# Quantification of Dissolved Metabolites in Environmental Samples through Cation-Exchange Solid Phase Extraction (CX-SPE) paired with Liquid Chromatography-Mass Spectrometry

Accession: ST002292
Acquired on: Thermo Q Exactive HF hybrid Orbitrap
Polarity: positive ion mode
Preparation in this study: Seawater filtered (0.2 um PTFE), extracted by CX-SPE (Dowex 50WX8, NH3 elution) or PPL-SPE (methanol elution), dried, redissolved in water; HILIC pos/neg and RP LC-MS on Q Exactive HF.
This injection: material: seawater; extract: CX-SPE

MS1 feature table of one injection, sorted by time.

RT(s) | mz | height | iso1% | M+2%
202 | 136.971 | 1.9e4 | - | -
203 | 358.163 | 2.0e4 | - | -
204 | 144.928 | 2.2e4 | - | -
205 | 124.076 | 1.1e5 | - | -
205 | 410.184 | 2.5e4 | - | -
205 | 286.201 | 1.9e4 | - | -
206 | 105.045 | 1.1e5 | - | -
206 | 318.123 | 5.3e4 | - | -
206 | 590.064 | 2.4e4 | - | -
206 | 216.124 | 2.4e4 | - | -
206 | 457.068 | 2.2e4 | - | -
206 | 663.453 | 2.2e4 | - | -
206 | 314.180 | 1.9e4 | - | -
206 | 154.061 | 5.7e4 | - | -
206 | 355.102 | 2.7e4 | - | -
206 | 140.054 | 2.5e4 | - | -
206 | 141.139 | 2.2e4 | - | -
206 | 196.097 | 1.9e4 | - | -
207 | 217.107 | 2.1e4 | - | -
208 | 164.107 | 2.3e4 | - | -
208 | 234.185 | 2.0e4 | - | -
208 | 115.051 | 2.0e4 | - | -
209 | 394.058 | 2.7e4 | - | -
210 | 105.045 | 1.2e5 | - | -
210 | 182.970 | 7.2e4 | - | -
210 | 245.981 | 2.5e4 | - | -
210 | 299.160 | 2.3e4 | - | -
210 | 96.058 | 2.2e4 | - | -
210 | 398.265 | 2.2e4 | - | -
210 | 244.264 | 2.1e4 | - | -
210 | 88.022 | 2.0e4 | - | -
210 | 391.190 | 2.0e4 | - | -
210 | 180.113 | 1.9e4 | - | -
210 | 506.039 | 1.8e4 | - | -
211 | 370.186 | 2.4e4 | - | -
211 | 78.956 | 2.4e4 | - | -
211 | 410.374 | 2.1e4 | - | -
211 | 382.201 | 2.1e4 | - | -
211 | 114.067 | 2.0e4 | - | -
212 | 656.253 | 4.0e4 | - | -
212 | 297.049 | 3.8e4 | - | -
212 | 120.066 | 2.9e4 | - | -
212 | 605.145 | 2.7e4 | - | -
212 | 410.184 | 2.3e4 | - | -
212 | 246.170 | 2.0e4 | - | -
212 | 256.264 | 2.0e4 | - | -
212 | 167.118 | 2.0e4 | - | -
212 | 220.170 | 1.9e4 | - | -
212 | 251.985 | 1.8e4 | - | -
212 | 358.234 | 1.7e4 | - | -
213 | 178.986 | 2.2e4 | - | -
213 | 108.056 | 2.1e4 | - | -
213 | 222.113 | 1.7e4 | - | -
214 | 61.062 | 2.2e4 | - | -
214 | 144.928 | 1.9e4 | - | -
215 | 224.100 | 2.9e4 | - | -
215 | 86.097 | 2.3e4 | - | -
215 | 144.081 | 2.3e4 | - | -
215 | 121.076 | 2.1e4 | - | -
216 | 141.114 | 2.5e4 | - | -
216 | 366.211 | 2.2e4 | - | -
216 | 252.123 | 2.2e4 | - | -
216 | 383.134 | 2.1e4 | - | -
216 | 412.992 | 2.0e4 | - | -
217 | 65.027 | 5.4e4 | - | -
217 | 207.124 | 2.3e4 | - | -
217 | 452.322 | 2.2e4 | - | -
217 | 190.098 | 1.9e4 | - | -
219 | 91.042 | 2.7e4 | - | -
219 | 294.134 | 2.1e4 | - | -
219 | 161.096 | 2.0e4 | - | -
219 | 117.023 | 1.8e4 | - | -
220 | 479.118 | 9.6e4 | - | -
220 | 125.079 | 6.1e4 | - | -
220 | 97.084 | 4.3e4 | - | -
220 | 211.108 | 2.3e4 | - | -
220 | 168.066 | 2.3e4 | - | -
220 | 663.453 | 1.9e4 | - | -
220 | 708.512 | 1.9e4 | - | -
220 | 430.019 | 2.5e4 | - | -
220 | 170.078 | 2.5e4 | - | -
220 | 119.086 | 2.2e4 | - | -
220 | 357.968 | 2.1e4 | - | -
220 | 182.118 | 2.0e4 | - | -
221 | 159.034 | 6.0e4 | - | -
221 | 358.234 | 2.3e4 | - | -
221 | 105.074 | 1.9e4 | - | -
221 | 354.337 | 1.9e4 | - | -
221 | 234.185 | 1.8e4 | - | -
222 | 294.952 | 4.3e4 | - | -
222 | 289.176 | 2.0e4 | - | -
223 | 154.080 | 1.3e5 | - | -
223 | 105.045 | 1.0e5 | - | -
223 | 217.107 | 2.5e4 | - | -
224 | 173.100 | 7.7e4 | - | -
224 | 438.179 | 2.2e4 | - | -
224 | 170.081 | 2.1e4 | - | -
225 | 339.264 | 3.6e4 | - | -
225 | 174.107 | 2.4e4 | - | -
225 | 180.066 | 2.2e4 | - | -
225 | 164.107 | 1.7e4 | - | -
226 | 346.118 | 1.0e5 | - | -
226 | 126.055 | 6.7e4 | - | -
226 | 315.002 | 6.7e4 | - | -
226 | 485.064 | 6.3e4 | - | -
226 | 152.071 | 3.5e4 | - | -
226 | 139.098 | 2.6e4 | - | -
226 | 198.149 | 2.5e4 | - | -
226 | 219.134 | 2.4e4 | - | -
226 | 536.165 | 2.0e4 | - | -
227 | 273.976 | 1.0e5 | - | -
227 | 180.088 | 3.5e4 | - | -
227 | 246.134 | 2.8e4 | - | -
227 | 696.151 | 2.5e4 | - | -
227 | 406.057 | 2.1e4 | - | -
227 | 318.300 | 2.0e4 | - | -
227 | 243.134 | 1.9e4 | - | -
227 | 136.971 | 1.8e4 | - | -
228 | 215.955 | 4.3e4 | - | -
228 | 399.347 | 2.2e4 | - | -
228 | 258.279 | 1.7e4 | - | -
229 | 154.050 | 2.5e4 | - | -
229 | 95.050 | 2.5e4 | - | -
229 | 427.043 | 2.2e4 | - | -
229 | 154.061 | 2.2e4 | - | -
229 | 180.113 | 2.0e4 | - | -
229 | 277.155 | 1.9e4 | - | -
229 | 416.215 | 1.8e4 | - | -
229 | 105.034 | 1.8e4 | - | -
229 | 240.142 | 1.7e4 | - | -
230 | 663.454 | 2.5e4 | - | -
230 | 167.154 | 2.0e4 | - | -
230 | 61.062 | 1.9e4 | - | -
230 | 96.058 | 1.7e4 | - | -
231 | 145.097 | 5.0e4 | - | -
231 | 206.044 | 2.9e4 | - | -
231 | 590.064 | 1.9e4 | - | -
232 | 136.039 | 4.8e4 | - | -
232 | 294.134 | 2.4e4 | - | -
232 | 381.109 | 2.1e4 | - | -
233 | 62.982 | 1.2e5 | - | -
233 | 102.055 | 3.7e4 | - | -
233 | 78.956 | 2.1e4 | - | -
234 | 128.954 | 1.4e5 | - | -
234 | 84.045 | 3.5e4 | - | -
234 | 258.243 | 2.0e4 | - | -
235 | 103.087 | 5.8e4 | - | -
235 | 411.109 | 2.6e4 | - | -
235 | 86.097 | 2.5e4 | - | -
235 | 109.102 | 2.4e4 | - | -
235 | 410.183 | 2.3e4 | - | -
235 | 144.928 | 2.3e4 | - | -
235 | 183.113 | 2.2e4 | - | -
235 | 371.229 | 2.0e4 | - | -
235 | 164.118 | 2.0e4 | - | -
235 | 165.139 | 2.0e4 | - | -
235 | 467.147 | 1.9e4 | - | -
235 | 388.254 | 1.9e4 | - | -
235 | 105.045 | 1.2e5 | - | -
235 | 230.248 | 9.9e4 | - | -
235 | 212.033 | 8.5e4 | - | -
235 | 405.200 | 8.0e4 | - | -
235 | 128.071 | 4.9e4 | - | -
235 | 315.301 | 4.4e4 | - | -
235 | 366.051 | 3.6e4 | - | -
235 | 168.113 | 3.2e4 | - | -
235 | 244.264 | 2.8e4 | - | -
235 | 345.181 | 2.8e4 | - | -
235 | 314.180 | 2.2e4 | - | -
235 | 216.124 | 2.1e4 | - | -
235 | 143.118 | 2.0e4 | - | -
235 | 398.265 | 2.0e4 | - | -
235 | 100.040 | 1.9e4 | - | -
235 | 151.033 | 1.9e4 | - | -
236 | 424.104 | 5.6e4 | - | -
236 | 99.068 | 4.7e4 | - | -
236 | 398.125 | 3.4e4 | - | -
236 | 391.190 | 2.6e4 | - | -
236 | 226.053 | 1.8e4 | - | -
236 | 358.234 | 1.8e4 | - | -
237 | 175.108 | 9.6e4 | - | -
237 | 258.170 | 4.1e4 | - | -
237 | 209.129 | 2.2e4 | - | -
237 | 224.128 | 1.8e4 | - | -
237 | 327.158 | 1.8e4 | - | -
237 | 184.097 | 1.7e4 | - | -
238 | 158.118 | 2.1e4 | - | -
238 | 227.183 | 1.8e4 | - | -
238 | 127.062 | 1.7e4 | - | -
239 | 224.092 | 2.1e4 | - | -
239 | 67.030 | 1.9e4 | - | -
239 | 308.197 | 1.9e4 | - | -
239 | 208.097 | 1.9e4 | - | -
239 | 204.124 | 1.7e4 | - | -
240 | 382.201 | 2.4e4 | - | -
240 | 708.511 | 2.2e4 | - | -
240 | 181.033 | 1.9e4 | - | -
240 | 452.322 | 1.8e4 | - | -
241 | 96.058 | 2.5e4 | - | -
241 | 117.066 | 2.4e4 | - | -
241 | 101.108 | 2.3e4 | - | -
241 | 246.170 | 2.3e4 | - | -
241 | 101.035 | 2.1e4 | - | -
241 | 141.102 | 1.9e4 | - | -
241 | 135.044 | 1.8e4 | - | -
241 | 105.074 | 1.8e4 | - | -
242 | 340.123 | 2.5e4 | - | -
242 | 177.113 | 2.4e4 | - | -
242 | 421.233 | 2.3e4 | - | -
242 | 280.170 | 2.2e4 | - | -
242 | 286.202 | 2.2e4 | - | -
242 | 258.279 | 2.2e4 | - | -
242 | 207.124 | 1.9e4 | - | -
242 | 82.053 | 1.9e4 | - | -
242 | 252.137 | 1.9e4 | - | -
242 | 461.139 | 1.8e4 | - | -
242 | 148.097 | 1.7e4 | - | -
242 | 138.969 | 1.7e4 | - | -
242 | 228.215 | 1.7e4 | - | -
243 | 126.078 | 5.1e4 | - | -
243 | 503.124 | 4.7e4 | - | -
243 | 656.253 | 4.2e4 | - | -
243 | 313.996 | 4.0e4 | - | -
243 | 161.005 | 2.7e4 | - | -
243 | 258.243 | 1.8e4 | - | -
243 | 209.102 | 1.7e4 | - | -
244 | 251.055 | 2.3e4 | - | -
244 | 175.098 | 2.2e4 | - | -
244 | 680.995 | 2.0e4 | - | -
244 | 506.039 | 1.9e4 | - | -
244 | 385.197 | 1.7e4 | - | -
244 | 184.108 | 1.7e4 | - | -
245 | 172.097 | 4.1e4 | - | -
245 | 117.012 | 2.6e4 | - | -
245 | 227.274 | 2.2e4 | - | -
245 | 218.211 | 1.9e4 | - | -
245 | 212.164 | 1.9e4 | - | -
245 | 430.019 | 1.7e4 | - | -
246 | 247.166 | 2.3e4 | - | -
246 | 164.107 | 1.8e4 | - | -
247 | 114.055 | 3.1e4 | - | -
247 | 371.092 | 3.0e4 | - | -
247 | 299.160 | 2.4e4 | - | -
247 | 202.108 | 2.2e4 | - | -
247 | 410.374 | 1.7e4 | - | -
248 | 205.097 | 2.7e4 | - | -
248 | 464.993 | 2.2e4 | - | -
248 | 182.081 | 2.0e4 | - | -
248 | 134.118 | 2.0e4 | - | -
248 | 406.203 | 2.0e4 | - | -
248 | 189.020 | 1.7e4 | - | -
249 | 158.097 | 2.9e4 | - | -
249 | 163.123 | 1.9e4 | - | -
250 | 155.068 | 6.1e4 | - | -
250 | 112.062 | 5.1e4 | - | -
250 | 80.948 | 4.6e4 | - | -
250 | 250.941 | 2.9e4 | - | -
251 | 114.067 | 2.4e4 | - | -
251 | 153.102 | 2.2e4 | - | -
251 | 67.030 | 1.9e4 | - | -
251 | 182.118 | 2.7e4 | - | -
251 | 540.535 | 2.6e4 | - | -
251 | 150.078 | 2.4e4 | - | -
251 | 179.064 | 2.3e4 | - | -
251 | 234.185 | 1.8e4 | - | -
251 | 259.166 | 1.7e4 | - | -
252 | 141.066 | 4.8e4 | - | -
252 | 416.021 | 2.5e4 | - | -
252 | 187.083 | 2.2e4 | - | -
252 | 102.055 | 1.9e4 | - | -
253 | 532.439 | 2.2e4 | - | -
253 | 150.091 | 2.2e4 | - | -
253 | 110.080 | 1.9e4 | - | -
254 | 113.060 | 2.5e4 | - | -
254 | 474.144 | 1.9e4 | - | -
255 | 461.139 | 2.6e4 | - | -
255 | 216.095 | 2.6e4 | - | -
255 | 256.264 | 2.1e4 | - | -
255 | 258.243 | 1.9e4 | - | -
255 | 277.155 | 1.9e4 | - | -
255 | 439.211 | 1.9e4 | - | -
255 | 82.946 | 1.9e4 | - | -
255 | 261.160 | 1.8e4 | - | -
255 | 308.197 | 1.7e4 | - | -
255 | 406.204 | 1.7e4 | - | -
256 | 258.080 | 2.5e4 | - | -
256 | 396.109 | 2.4e4 | - | -
256 | 149.060 | 1.8e4 | - | -
256 | 94.053 | 1.7e4 | - | -
257 | 590.064 | 2.8e4 | - | -
257 | 98.084 | 2.4e4 | - | -
257 | 383.134 | 2.1e4 | - | -
257 | 493.327 | 1.9e4 | - | -
257 | 412.992 | 1.8e4 | - | -
257 | 536.165 | 1.8e4 | - | -
257 | 252.138 | 1.8e4 | - | -
257 | 416.215 | 1.7e4 | - | -
258 | 105.045 | 1.2e5 | - | -
258 | 117.023 | 1.0e5 | - | -
258 | 512.504 | 2.9e4 | - | -
259 | 89.080 | 2.9e4 | - | -
259 | 108.056 | 2.5e4 | - | -
260 | 78.956 | 2.4e4 | - | -
260 | 148.112 | 1.8e4 | - | -
261 | 234.186 | 2.1e4 | - | -
261 | 135.044 | 1.9e4 | - | -
261 | 220.169 | 1.9e4 | - | -
262 | 484.058 | 2.5e4 | - | -
262 | 141.114 | 2.3e4 | - | -
262 | 663.454 | 2.3e4 | - | -
262 | 209.013 | 2.1e4 | - | -
262 | 192.066 | 2.0e4 | - | -
262 | 224.092 | 1.8e4 | - | -
263 | 399.347 | 2.5e4 | - | -
263 | 61.062 | 2.5e4 | - | -
264 | 122.024 | 2.9e4 | - | -
264 | 191.129 | 2.0e4 | - | -
264 | 86.097 | 2.0e4 | - | -
264 | 304.176 | 1.7e4 | - | -
264 | 358.234 | 1.7e4 | - | -
266 | 119.019 | 2.2e4 | - | -
266 | 167.154 | 1.7e4 | - | -
267 | 217.107 | 2.4e4 | - | -
267 | 207.124 | 2.1e4 | - | -
267 | 126.055 | 1.9e4 | - | -
268 | 410.183 | 2.2e4 | - | -
268 | 181.034 | 2.0e4 | - | -
269 | 420.121 | 1.2e5 | - | -
269 | 152.071 | 2.8e4 | - | -
269 | 366.211 | 2.4e4 | - | -
269 | 120.056 | 2.4e4 | - | -
269 | 151.033 | 2.3e4 | - | -
269 | 410.374 | 2.1e4 | - | -
269 | 245.113 | 2.1e4 | - | -
269 | 105.074 | 2.0e4 | - | -
269 | 209.129 | 2.0e4 | - | -
269 | 536.166 | 2.0e4 | - | -
269 | 412.992 | 1.9e4 | - | -
269 | 140.034 | 1.8e4 | - | -
270 | 227.268 | 2.2e4 | - | -
270 | 280.170 | 1.8e4 | - | -
270 | 108.056 | 1.7e4 | - | -
271 | 150.055 | 1.9e4 | - | -
272 | 85.040 | 2.8e4 | - | -
272 | 91.042 | 2.3e4 | - | -
272 | 240.123 | 1.9e4 | - | -
273 | 369.101 | 2.2e4 | - | -
273 | 416.021 | 2.0e4 | - | -
274 | 160.029 | 1.2e5 | - | -
274 | 383.134 | 1.7e4 | - | -
275 | 294.033 | 3.3e4 | - | -
275 | 289.176 | 2.3e4 | - | -
275 | 141.102 | 1.7e4 | - | -
276 | 167.045 | 4.2e4 | - | -
276 | 358.163 | 3.1e4 | - | -
276 | 180.113 | 2.0e4 | - | -
276 | 340.123 | 1.9e4 | - | -
276 | 182.081 | 1.7e4 | - | -
276 | 344.228 | 1.7e4 | - | -
277 | 257.152 | 1.1e5 | - | -
277 | 166.975 | 5.7e4 | - | -
277 | 137.107 | 3.4e4 | - | -
277 | 235.913 | 2.3e4 | - | -
277 | 196.097 | 1.9e4 | - | -
277 | 165.139 | 1.7e4 | - | -
278 | 126.078 | 3.0e4 | - | -
278 | 405.135 | 2.5e4 | - | -
278 | 286.202 | 2.3e4 | - | -
278 | 143.118 | 2.2e4 | - | -
278 | 397.398 | 1.9e4 | - | -
278 | 245.079 | 1.9e4 | - | -
278 | 210.185 | 1.7e4 | - | -
279 | 233.915 | 2.9e4 | - | -
279 | 132.056 | 2.0e4 | - | -
280 | 256.059 | 4.5e4 | - | -
280 | 167.118 | 1.9e4 | - | -
280 | 82.066 | 1.8e4 | - | -
281 | 281.150 | 2.6e4 | - | -
281 | 445.667 | 2.2e4 | - | -
281 | 144.928 | 2.1e4 | - | -
281 | 452.322 | 1.9e4 | - | -
281 | 227.184 | 1.8e4 | - | -
282 | 447.160 | 3.4e4 | - | -
282 | 101.108 | 2.0e4 | - | -
282 | 224.092 | 2.0e4 | - | -
282 | 288.144 | 2.0e4 | - | -
282 | 82.946 | 2.0e4 | - | -
282 | 100.087 | 2.0e4 | - | -
282 | 382.201 | 2.0e4 | - | -
282 | 292.036 | 8.0e4 | - | -
282 | 120.102 | 6.1e4 | - | -
282 | 411.261 | 2.7e4 | - | -
282 | 177.114 | 2.2e4 | - | -
282 | 96.058 | 2.0e4 | - | -
282 | 485.064 | 1.9e4 | - | -
282 | 416.374 | 1.9e4 | - | -
282 | 506.039 | 1.9e4 | - | -
283 | 175.098 | 2.2e4 | - | -
283 | 149.060 | 2.0e4 | - | -
283 | 113.084 | 1.7e4 | - | -
